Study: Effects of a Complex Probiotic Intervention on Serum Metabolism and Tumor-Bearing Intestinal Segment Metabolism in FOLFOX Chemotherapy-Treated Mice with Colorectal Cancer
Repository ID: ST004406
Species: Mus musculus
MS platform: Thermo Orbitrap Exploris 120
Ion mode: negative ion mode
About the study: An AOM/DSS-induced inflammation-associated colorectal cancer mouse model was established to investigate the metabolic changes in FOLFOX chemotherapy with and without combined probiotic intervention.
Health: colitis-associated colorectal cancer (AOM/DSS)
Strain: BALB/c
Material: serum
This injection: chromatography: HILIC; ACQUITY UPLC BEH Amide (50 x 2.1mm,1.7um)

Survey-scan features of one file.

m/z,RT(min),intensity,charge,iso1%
133.050,3.09,4.0e4,-,-
394.858,3.09,3.4e4,-,-
191.019,3.09,3.1e4,-,-
139.026,3.09,3.0e4,-,-
161.944,3.09,2.7e4,-,-
254.890,3.09,2.5e4,-,-
437.290,3.09,2.4e4,-,-
160.061,3.09,2.3e4,-,-
126.905,3.09,2.3e4,-,-
684.101,3.09,2.3e4,-,-
242.176,3.09,2.2e4,-,-
370.945,3.09,2.0e4,-,-
165.040,3.09,2.0e4,-,-
296.882,3.09,2.0e4,-,-
236.860,3.10,1.3e5,-,-
334.837,3.10,1.1e5,-,-
432.814,3.10,8.3e4,-,-
628.767,3.10,7.0e4,-,-
530.791,3.10,6.2e4,-,-
450.844,3.10,5.3e4,-,-
132.867,3.10,5.1e4,-,-
133.014,3.10,3.5e4,-,-
217.029,3.10,3.3e4,-,-
433.235,3.10,3.1e4,-,-
311.295,3.10,2.8e4,-,-
532.790,3.10,2.5e4,-,-
593.807,3.10,2.1e4,-,-
162.939,3.12,5.8e5,-,-
116.035,3.12,4.5e5,1,4
296.098,3.12,9.1e4,-,-
158.045,3.12,6.4e4,-,-
164.937,3.12,5.0e4,-,-
216.987,3.12,4.9e4,-,-
493.830,3.12,3.9e4,-,-
336.835,3.12,3.1e4,-,-
238.858,3.12,2.9e4,-,-
630.768,3.12,2.8e4,-,-
434.812,3.12,2.8e4,-,-
549.797,3.12,2.1e4,-,-
395.853,3.13,3.9e4,-,-
530.848,3.13,3.7e4,-,-
252.062,3.13,3.2e4,-,-
628.824,3.13,2.7e4,-,-
451.820,3.13,2.5e4,-,-
398.123,3.13,2.4e4,-,-
196.072,3.14,2.1e5,-,-
474.882,3.14,5.2e4,-,-
432.871,3.14,4.1e4,-,-
416.840,3.14,2.9e4,-,-
353.843,3.14,2.8e4,-,-
612.794,3.14,2.8e4,-,-
318.863,3.14,2.5e4,-,-
514.817,3.14,2.2e4,-,-
376.905,3.16,5.9e4,-,-
334.895,3.16,4.7e4,-,-
575.834,3.16,2.8e4,-,-
242.051,3.17,3.8e5,1,7
341.083,3.17,1.9e5,1,13
88.040,3.17,1.5e5,-,-
173.056,3.17,9.9e4,-,-
325.088,3.17,3.5e4,-,-
253.056,3.17,3.3e4,-,-
477.857,3.17,2.8e4,-,-
632.872,3.17,2.2e4,-,-
240.036,3.17,2.1e4,-,-
556.885,3.18,2.9e4,-,-
379.880,3.18,2.6e4,-,-
236.918,3.20,2.4e4,-,-
220.887,3.20,2.0e4,-,-
278.928,3.21,4.5e4,-,-
514.875,3.21,2.0e4,-,-
559.860,3.21,2.0e4,-,-
199.097,3.22,1.1e5,-,-
271.155,3.22,4.3e4,-,-
458.908,3.22,3.0e4,-,-
170.057,3.22,2.1e4,-,-
200.052,3.24,2.1e4,-,-
201.113,3.25,9.3e4,-,-
219.977,3.25,2.2e4,-,-
598.953,3.29,7.4e5,-,-
680.955,3.30,1.6e6,-,-
389.999,3.30,5.5e5,-,-
103.040,3.30,3.3e5,-,-
373.009,3.31,1.5e6,-,-
455.012,3.31,1.4e6,-,-
616.995,3.31,1.4e6,-,-
915.984,3.31,1.2e6,-,-
291.006,3.31,9.0e5,-,-
649.006,3.31,8.8e5,-,-
485.001,3.31,8.3e5,-,-
567.004,3.31,7.5e5,-,-
402.998,3.31,7.1e5,-,-
472.002,3.31,5.6e5,-,-
182.012,3.31,3.7e5,-,-
673.025,3.32,1.5e6,1,40
79.560,3.32,1.4e6,-,-
537.014,3.32,1.3e6,-,-
619.017,3.32,1.1e6,-,-
106.783,3.32,1.0e6,-,-
1152.719,3.32,5.6e5,-,-
89.891,3.32,5.6e5,-,-
785.011,3.32,5.1e5,-,-
957.489,3.32,4.9e5,-,-
137.759,3.32,4.5e5,-,-
155.032,3.32,4.3e5,-,-
82.003,3.32,3.9e5,-,-
554.010,3.32,3.9e5,-,-
783.023,3.32,3.3e5,-,-
319.038,3.32,2.8e5,-,-
97.672,3.33,1.7e6,-,-
70.449,3.33,1.6e6,-,-
91.222,3.33,1.2e6,-,-
701.020,3.33,1.2e6,-,-
109.445,3.33,9.3e5,-,-
1152.387,3.33,7.4e5,-,-
645.515,3.33,7.4e5,-,-
1105.702,3.33,6.3e5,-,-
94.447,3.33,6.2e5,-,-
85.335,3.33,5.8e5,-,-
115.894,3.33,5.5e5,-,-
88.671,3.33,5.5e5,-,-
103.558,3.33,5.2e5,-,-
731.011,3.33,5.2e5,-,-
117.257,3.33,5.1e5,-,-
1010.970,3.33,4.8e5,-,-
96.757,3.33,4.8e5,-,-
99.003,3.33,4.4e5,-,-
93.116,3.33,4.4e5,-,-
77.555,3.33,4.4e5,-,-
95.778,3.33,4.4e5,-,-
70.560,3.33,3.7e5,-,-
565.045,3.33,3.6e5,-,-
108.114,3.33,3.5e5,-,-
417.035,3.33,2.9e5,-,-
100.334,3.34,1.1e6,-,-
1141.359,3.34,6.4e5,-,-
118.557,3.34,5.7e5,-,-
1184.665,3.34,5.6e5,-,-
337.235,3.34,4.5e5,-,-
76.256,3.34,4.3e5,-,-
116.972,3.34,3.6e5,-,-
209.003,3.34,2.6e5,-,-
72.999,3.35,1.6e6,-,-
82.111,3.35,1.5e6,-,-
1009.467,3.35,1.4e6,2,119
1091.470,3.35,1.3e6,2,67
1132.470,3.35,1.1e6,-,-
1161.997,3.35,9.6e5,-,-
1173.975,3.35,7.1e5,-,-
86.667,3.35,4.5e5,-,-
1185.456,3.35,4.0e5,-,-
362.980,3.35,3.8e5,-,-
553.011,3.35,2.6e5,-,-
1020.946,3.36,1.7e6,1,39
575.493,3.36,1.5e6,-,-
927.465,3.36,1.4e6,2,93
533.990,3.36,1.4e6,-,-
1143.950,3.36,1.3e6,-,-
968.465,3.36,1.3e6,2,63
897.943,3.36,1.2e6,1,37
845.462,3.36,1.2e6,2,96
676.990,3.36,1.2e6,-,-
1173.474,3.36,1.1e6,-,-
942.994,3.36,9.9e5,-,-
1144.452,3.36,8.6e5,-,-
1184.951,3.36,8.6e5,-,-
1062.449,3.36,7.2e5,-,-
511.025,3.36,7.1e5,-,-
1196.935,3.36,6.1e5,-,-
938.944,3.37,1.7e6,2,62
950.924,3.37,1.5e6,1,22
729.971,3.37,1.5e6,-,-
127.001,3.37,1.5e6,-,-
1032.927,3.37,1.4e6,-,-
856.941,3.37,1.3e6,-,-
886.464,3.37,1.3e6,-,-
1114.930,3.37,1.3e6,-,-
770.974,3.37,1.1e6,-,-
966.956,3.37,9.3e5,-,-
811.975,3.37,8.9e5,-,-
763.459,3.37,8.8e5,2,94
553.985,3.37,8.5e5,2,50
991.926,3.37,8.4e5,1,42
1155.932,3.37,8.3e5,-,-
1021.450,3.37,7.4e5,2,90
823.956,3.37,6.9e5,-,-
171.027,3.37,6.9e5,-,-
1048.958,3.37,6.4e5,-,-
140.972,3.37,5.9e5,-,-
742.455,3.37,2.9e5,-,-
688.970,3.39,1.7e6,-,-
647.970,3.39,1.6e6,-,-
580.057,3.39,1.3e6,-,-
815.940,3.39,1.3e6,1,25
662.059,3.39,1.3e6,-,-
774.938,3.39,1.1e6,2,47
884.953,3.39,1.1e6,-,-
545.970,3.39,9.8e5,2,41
141.002,3.39,9.6e5,-,-
722.458,3.39,9.4e5,-,-
868.921,3.39,9.1e5,-,-
587.474,3.39,8.1e5,-,-
782.954,3.39,8.1e5,-,-
741.951,3.39,8.0e5,-,-
802.950,3.39,7.3e5,-,-
689.472,3.39,6.4e5,-,-
733.937,3.39,6.0e5,-,-
595.489,3.39,5.7e5,-,-
909.923,3.39,5.6e5,-,-
730.474,3.39,5.6e5,-,-
835.936,3.39,4.7e5,-,-
1003.904,3.39,4.0e5,-,-
463.011,3.39,3.4e5,-,-
794.935,3.39,3.3e5,-,-
783.456,3.39,2.9e5,-,-
253.216,3.39,2.8e5,-,-
334.048,3.40,1.6e6,-,-
606.968,3.40,1.2e6,-,-
639.953,3.40,1.1e6,-,-
565.967,3.40,7.5e5,-,-
173.017,3.40,6.5e5,-,-
681.457,3.40,5.6e5,-,-
119.016,3.40,5.3e5,-,-
604.018,3.40,4.9e5,-,-
648.471,3.40,4.8e5,-,-
101.024,3.40,4.5e5,-,-
504.969,3.40,4.2e5,-,-
179.055,3.40,4.2e5,-,-
607.471,3.40,4.2e5,-,-
538.046,3.40,3.7e5,-,-
374.041,3.40,3.7e5,-,-
73.029,3.40,3.6e5,-,-
640.455,3.40,3.5e5,-,-
456.044,3.40,3.1e5,-,-
116.071,3.40,2.6e5,-,-
598.953,3.41,1.4e6,1,12
540.076,3.41,1.2e6,-,-
130.062,3.41,1.1e6,-,-
294.067,3.41,9.8e5,-,-
480.054,3.41,8.2e5,-,-
622.078,3.41,7.7e5,-,-
728.042,3.41,7.6e5,-,-
646.039,3.41,7.1e5,-,-
234.046,3.41,6.8e5,-,-
316.049,3.41,6.7e5,-,-
398.052,3.41,5.7e5,-,-
564.037,3.41,5.6e5,-,-
659.949,3.41,5.6e5,-,-
786.919,3.41,5.6e5,-,-
720.948,3.41,4.6e5,-,-
692.936,3.41,4.5e5,-,-
827.920,3.41,4.4e5,-,-
152.043,3.41,4.3e5,-,-
263.096,3.41,4.1e5,-,-
141.030,3.41,3.2e5,-,-
264.015,3.41,3.0e5,-,-
103.040,3.41,2.9e5,-,-
130.087,3.41,2.2e5,-,-
87.008,3.41,1.6e5,-,-
618.948,3.42,4.7e5,-,-
651.934,3.42,3.5e5,-,-
712.931,3.42,3.0e5,-,-
140.999,3.42,2.2e5,-,-
94.980,3.42,1.8e5,-,-
765.915,3.42,1.7e5,-,-
566.469,3.42,1.4e5,-,-
933.885,3.42,1.2e5,-,-
450.978,3.43,1.5e6,-,-
172.957,3.43,1.3e6,-,-
516.950,3.43,5.4e5,-,-
704.916,3.43,5.0e5,1,25
557.951,3.43,3.7e5,-,-
638.945,3.43,3.3e5,-,-
663.915,3.43,2.7e5,-,-
671.931,3.43,2.6e5,-,-
745.917,3.43,2.3e5,2,77
577.946,3.43,2.2e5,-,-
235.953,3.43,2.1e5,-,-
724.913,3.43,2.1e5,-,-
630.929,3.43,2.1e5,-,-
839.901,3.43,2.1e5,-,-
810.881,3.43,2.1e5,-,-
524.966,3.43,1.8e5,-,-
122.022,3.43,1.8e5,-,-
130.050,3.43,1.7e5,-,-
916.846,3.43,1.4e5,-,-
652.437,3.43,1.2e5,-,-
182.988,3.43,1.2e5,-,-
744.910,3.43,1.2e5,-,-
183.013,3.43,9.9e4,-,-
863.863,3.43,8.9e4,-,-
115.003,3.43,7.7e4,-,-
832.199,3.43,7.3e4,-,-
368.975,3.44,9.9e5,1,7
434.947,3.44,3.5e5,-,-
610.933,3.44,2.4e5,-,-
201.025,3.44,2.2e5,-,-
101.980,3.44,2.2e5,-,-
556.942,3.44,2.0e5,-,-
299.005,3.44,1.8e5,-,-
112.985,3.44,1.7e5,-,-
536.946,3.44,1.6e5,-,-
683.910,3.44,1.5e5,-,-
581.912,3.44,1.3e5,-,-
194.905,3.44,1.2e5,-,-
826.912,3.44,1.2e5,-,-
116.928,3.44,1.1e5,-,-
662.906,3.44,9.7e4,-,-
850.872,3.44,7.4e4,-,-
151.060,3.44,6.1e4,-,-
580.903,3.44,5.6e4,-,-
220.118,3.45,8.4e5,-,-
217.002,3.45,7.3e5,1,8
286.973,3.45,5.6e5,-,-
146.082,3.45,3.8e5,-,-
204.970,3.45,3.3e5,-,-
622.914,3.45,3.2e5,-,-
540.911,3.45,1.6e5,-,-
302.121,3.45,1.6e5,-,-
123.902,3.45,1.4e5,-,-
474.940,3.45,1.4e5,-,-
642.910,3.45,1.3e5,-,-
716.897,3.45,1.3e5,-,-
589.928,3.45,1.1e5,-,-
634.895,3.45,1.0e5,-,-
822.860,3.45,1.0e5,-,-
781.861,3.45,8.5e4,-,-
100.985,3.45,8.0e4,-,-
241.216,3.45,7.8e4,-,-
687.876,3.45,7.5e4,-,-
570.434,3.45,7.2e4,-,-
262.954,3.45,5.2e4,-,-
899.806,3.45,5.1e4,-,-
969.827,3.45,5.0e4,-,-
507.926,3.45,5.0e4,-,-
282.251,3.46,3.9e5,-,-
352.944,3.46,2.7e5,-,-
728.877,3.46,1.5e5,-,-
270.941,3.46,1.5e5,-,-
675.895,3.46,1.3e5,-,-
392.937,3.46,1.3e5,-,-
769.879,3.46,1.1e5,-,-
227.201,3.46,8.9e4,-,-
736.893,3.46,8.5e4,-,-
458.908,3.46,7.4e4,-,-
344.957,3.46,6.6e4,-,-
654.890,3.46,6.5e4,-,-
752.839,3.46,5.2e4,-,-
940.805,3.46,4.8e4,-,-
887.825,3.46,3.4e4,-,-
834.841,3.47,1.1e5,-,-
789.876,3.47,8.0e4,-,-
164.977,3.47,7.9e4,-,-
188.939,3.47,5.0e4,-,-
376.905,3.47,4.6e4,-,-
280.235,3.49,4.1e5,-,-
124.040,3.49,7.5e4,-,-
216.087,3.49,7.3e4,-,-
321.146,3.49,4.3e4,-,-
813.839,3.49,4.1e4,-,-
228.931,3.49,3.6e4,-,-
695.893,3.50,7.4e4,-,-
283.256,3.50,4.7e4,-,-
665.403,3.50,3.2e4,-,-
234.975,3.50,2.5e4,-,-
157.123,3.50,2.3e4,-,-
158.988,3.50,2.0e4,-,-
286.059,3.51,1.1e6,-,-
239.076,3.51,3.9e5,-,-
368.062,3.51,2.6e5,-,-
450.065,3.51,8.9e4,-,-
146.957,3.51,3.0e4,-,-
173.081,3.52,1.1e5,-,-
173.092,3.52,6.8e4,-,-
271.227,3.52,2.3e4,-,-
659.920,3.52,2.1e4,-,-
606.940,3.53,2.7e4,-,-
597.916,3.53,2.6e4,-,-
691.899,3.53,2.4e4,-,-
650.898,3.53,2.3e4,-,-
694.424,3.53,2.0e4,-,-
628.475,3.53,2.0e4,-,-
249.996,3.55,4.4e5,-,-
121.029,3.55,4.2e5,-,-
700.921,3.55,2.2e4,-,-
146.972,3.56,3.2e4,-,-
626.936,3.56,2.7e4,-,-
429.992,3.56,2.6e4,-,-
641.442,3.56,2.1e4,-,-
617.959,3.56,2.1e4,-,-
712.901,3.56,2.0e4,-,-
118.051,3.57,1.5e5,-,-
147.962,3.57,4.5e4,-,-
696.930,3.57,3.6e4,-,-
679.919,3.57,2.2e4,-,-
511.995,3.57,2.2e4,-,-
272.883,3.57,2.1e4,-,-
535.956,3.57,2.0e4,-,-
466.953,3.59,3.8e4,-,-
577.968,3.59,2.9e4,-,-
